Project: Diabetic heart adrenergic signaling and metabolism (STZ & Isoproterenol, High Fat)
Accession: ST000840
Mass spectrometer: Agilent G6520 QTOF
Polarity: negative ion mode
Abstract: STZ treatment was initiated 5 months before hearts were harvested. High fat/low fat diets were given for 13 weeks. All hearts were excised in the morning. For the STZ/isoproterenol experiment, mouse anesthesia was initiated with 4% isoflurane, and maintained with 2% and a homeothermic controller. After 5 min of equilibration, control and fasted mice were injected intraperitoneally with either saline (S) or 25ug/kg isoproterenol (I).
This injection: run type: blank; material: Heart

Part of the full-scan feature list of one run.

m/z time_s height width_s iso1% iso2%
429.285 289 2.5e4 12 32 -
187.124 290 1.6e4 12 14 -
415.341 291 6.1e3 21 - -
397.207 292 7.2e3 13 28 -
425.166 292 6.2e3 12 28 -
181.983 293 1.2e4 9 10 -
487.308 293 7.0e3 14 30 -
481.263 294 1.8e4 13 29 15
121.095 294 6.9e3 12 14 -
165.083 295 6.1e4 13 12 -
197.058 295 9.6e3 35 - -
148.036 296 1.3e4 38 - -
498.272 297 3.0e4 13 34 12
385.155 297 1.8e4 12 24 -
159.094 298 1.7e4 11 10 -
292.085 299 2.1e4 11 20 -
129.049 301 1.6e5 13 - -
387.169 301 8.7e3 14 23 -
143.100 302 7.1e4 13 10 -
1050.026 302 1.1e4 14 29 -
175.034 303 8.5e3 170 - -
449.238 307 2.3e4 12 29 8
245.997 307 8.4e3 9 - -
137.017 308 3.8e5 11 7 1
982.962 318 2.3e4 12 21 4
141.084 319 9.6e3 16 - -
145.079 319 7.6e3 11 - -
129.081 320 1.3e4 10 - -
840.531 320 7.2e3 54 - -
294.046 321 7.3e3 13 14 9
115.037 323 1.4e4 7 - -
599.298 323 8.0e3 13 31 9
222.982 323 6.7e3 9 9 -
159.094 325 1.1e4 11 15 -
619.268 326 2.5e4 12 33 22
597.283 326 7.3e3 12 33 -
114.049 327 6.7e4 55 - -
816.507 327 8.8e3 45 - -
209.072 327 8.6e3 10 16 -
431.300 327 6.8e3 12 34 -
979.986 328 1.2e5 294 - -
182.037 329 4.2e4 9 11 10
138.048 330 1.4e4 9 - -
170.065 331 6.5e4 9 - -
217.077 331 3.1e4 9 17 -
980.988 331 2.7e4 299 - -
185.088 331 2.7e4 9 16 -
169.057 331 2.6e4 9 - -
173.055 331 1.8e4 9 - -
199.067 331 1.4e4 8 17 -
595.268 331 1.4e4 11 33 -
158.029 331 1.2e4 9 - -
175.064 332 1.8e4 6 16 -
165.047 333 2.1e4 8 11 -
446.275 333 9.9e3 10 34 -
149.052 334 1.2e4 8 12 -
242.069 334 7.2e3 55 - -
115.068 335 1.9e4 6 - -
131.064 336 5.9e4 8 8 -
465.232 336 1.1e4 9 32 -
499.273 336 8.7e3 8 32 17
331.161 337 1.8e4 7 20 -
514.267 337 6.7e3 9 - -
242.165 338 8.8e4 8 17 -
269.138 338 7.3e3 8 - -
146.074 338 6.1e3 43 - -
448.290 340 1.5e5 8 30 5
506.247 340 6.8e3 9 - -
391.270 341 3.2e4 12 28 5
520.269 342 1.3e4 9 31 -
117.049 343 1.2e5 9 6 -
528.214 343 1.5e4 7 33 106
228.149 344 1.1e4 9 - -
333.193 345 7.2e3 12 22 -
165.034 348 6.3e3 10 - -
840.513 349 6.9e3 28 51 -
241.108 352 7.1e3 10 - -
178.041 353 2.9e4 12 - -
864.546 356 6.9e3 37 - -
180.057 360 4.6e4 25 13 -
202.038 361 9.7e3 27 - -
246.886 364 1.0e4 33 - -
263.092 365 7.4e3 15 16 -
188.930 366 1.5e4 44 - -
294.891 366 6.4e3 38 - -
286.878 366 6.3e3 26 - -
304.844 368 6.6e3 28 - -
352.848 368 6.5e3 25 - -
103.034 378 1.1e4 18 - -
92.922 379 1.1e4 33 - -
94.919 379 7.7e3 32 - -
222.926 386 9.0e3 44 - -
441.116 390 1.0e4 149 38 -
737.511 392 9.4e3 62 - -
215.023 393 9.0e3 26 - -
145.992 395 1.0e4 40 - -
508.920 396 6.2e3 33 - -
761.555 401 1.0e4 79 53 32
286.961 403 1.7e4 110 8 -
270.930 404 8.4e3 97 - -
170.034 408 2.1e4 41 - -
181.000 414 1.4e4 160 - -
204.960 414 1.1e4 113 - -
352.931 415 1.2e4 105 - -
556.923 415 9.7e3 84 - -
368.962 416 2.2e4 102 - -
450.962 418 2.1e4 101 - -
263.001 418 1.4e4 128 - -
638.921 418 9.8e3 82 - -
474.923 418 7.4e3 89 - -
516.932 419 1.6e4 90 15 -
411.975 419 6.2e3 101 - -
434.932 420 1.5e4 90 - -
246.970 421 4.5e4 134 - -
598.930 421 1.8e4 84 - -
328.970 422 5.2e4 117 - -
840.547 422 1.2e4 50 - -
622.891 422 1.0e4 80 - -
662.881 422 6.5e3 77 - -
141.009 423 3.4e5 140 - -
680.926 424 1.5e4 81 - -
405.140 424 7.9e3 81 34 -
826.878 424 6.8e3 68 - -
387.010 426 4.6e4 123 - -
345.001 426 4.1e4 126 11 -
704.889 426 1.1e4 73 - -
744.881 426 7.2e3 74 42 -
844.912 426 6.6e3 29 - -
841.550 426 6.5e3 51 - -
532.963 427 2.5e4 96 - -
633.000 427 8.5e3 22 24 -
868.877 427 6.5e3 52 - -
696.956 428 9.7e3 65 - -
540.892 428 6.9e3 81 - -
59.010 429 7.6e4 148 - -
492.972 429 3.5e4 102 14 -
720.917 429 8.3e3 77 - -
509.001 430 1.6e4 111 - -
786.884 430 9.1e3 61 - -
802.913 430 7.2e3 70 - -
410.971 431 5.2e4 111 - -
427.002 431 2.6e4 119 14 -
175.034 432 1.8e4 90 - -
614.962 432 1.7e4 88 - -
207.059 432 9.3e3 92 16 -
305.010 433 4.0e4 130 10 -
142.012 433 1.6e4 141 - -
656.959 433 1.4e4 89 - -
469.011 434 2.9e4 119 17 -
223.009 434 2.4e4 132 - -
762.916 434 1.0e4 66 - -
574.970 435 2.7e4 100 - -
551.010 436 1.7e4 116 - -
844.900 440 6.4e3 21 - -
738.948 444 7.5e3 36 - -
632.922 448 6.3e3 25 - -
633.009 451 9.0e3 25 - -
734.509 452 1.0e4 46 51 -
118.044 456 1.1e4 115 - -
508.921 462 8.4e3 121 - -
633.008 464 7.9e3 61 - -
632.914 464 6.2e3 60 - -
426.920 470 6.0e3 145 - -
590.920 472 6.9e3 128 - -
550.928 478 9.8e3 138 - -
816.549 482 1.9e4 72 - -
119.029 491 1.2e4 340 - -
227.054 491 6.8e3 52 - -
124.000 493 6.1e4 119 - -
792.513 493 1.4e4 67 - -
767.517 494 1.7e4 110 - -
817.554 494 9.8e3 71 - -
818.537 495 6.4e3 134 - -
526.966 495 6.3e3 116 - -
774.519 497 3.7e4 97 51 16
444.967 498 9.0e3 123 - -
793.516 498 6.9e3 63 - -
766.514 499 3.6e4 107 - -
386.928 501 1.4e4 137 - -
468.929 501 1.1e4 137 - -
656.969 502 6.1e3 32 - -
484.958 504 6.3e3 117 - -
116.966 506 5.7e4 159 - -
304.927 506 1.4e4 149 - -
280.966 508 8.5e3 137 - -
362.967 510 1.3e4 127 - -
572.462 517 6.2e3 49 - -
320.958 518 1.0e4 143 - -
402.959 520 8.0e3 132 - -
201.030 522 1.4e4 44 - -
118.963 523 1.9e4 159 - -
89.019 531 7.4e3 71 - -
362.884 533 6.6e3 114 - -
885.525 540 6.1e3 40 66 -
171.018 543 1.7e4 65 - -
280.883 559 6.9e3 112 - -
145.054 562 3.2e4 100 - -
203.011 562 8.3e3 57 - -
198.882 573 7.0e3 101 - -
314.796 582 6.4e3 64 - -
